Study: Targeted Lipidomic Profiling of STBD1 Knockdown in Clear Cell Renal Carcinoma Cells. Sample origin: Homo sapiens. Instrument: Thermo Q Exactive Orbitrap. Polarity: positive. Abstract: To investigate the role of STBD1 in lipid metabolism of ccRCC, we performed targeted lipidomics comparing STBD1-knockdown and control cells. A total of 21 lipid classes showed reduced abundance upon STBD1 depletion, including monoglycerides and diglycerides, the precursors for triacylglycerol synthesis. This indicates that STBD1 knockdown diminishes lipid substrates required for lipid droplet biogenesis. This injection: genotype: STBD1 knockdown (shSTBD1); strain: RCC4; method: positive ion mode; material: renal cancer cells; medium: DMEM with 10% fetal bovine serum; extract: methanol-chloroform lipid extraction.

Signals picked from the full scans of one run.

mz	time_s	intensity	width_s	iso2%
827.7033	731	6.2e4	15	-
651.6779	731	4.8e4	7	-
563.6254	731	4.6e4	7	-
631.5288	733	2.1e5	12	13
647.5028	733	5.7e4	13	-
1199.8153	733	4.7e4	8	-
1177.8335	733	4.4e4	7	-
784.6228	733	3.1e4	13	-
649.6986	734	7.3e4	8	-
1184.8041	734	5.4e4	7	-
1163.8258	734	3.9e4	7	-
657.5442	736	1.2e5	8	-
694.6122	736	4.4e4	7	-
895.6989	736	2.4e4	28	-
668.6561	738	3.0e5	7	-
644.5964	738	2.9e5	7	-
801.6871	738	2.1e5	13	15
622.6144	738	2.1e5	7	-
823.6695	738	6.6e4	13	-
690.6376	738	6.1e4	7	-
721.5084	738	2.2e4	33	-
850.6543	739	3.6e5	7	20
618.5806	739	3.6e5	7	-
596.5986	739	3.2e5	7	-
632.6349	739	2.8e5	7	-
1118.7942	739	2.3e5	7	27
677.5483	739	1.7e5	7	-
683.6820	739	1.2e5	8	-
902.6680	739	1.2e5	7	-
800.6542	739	1.2e5	16	-
1226.7748	739	1.1e5	7	-
1216.7464	739	1.0e5	7	55
892.6387	739	7.4e4	7	-
935.7074	739	6.2e4	8	-
856.6807	739	5.6e4	16	-
974.7516	739	5.3e4	7	-
693.5228	739	4.0e4	8	-
876.6862	739	3.6e4	15	-
672.5936	739	3.6e4	8	-
824.6390	741	2.0e5	8	-
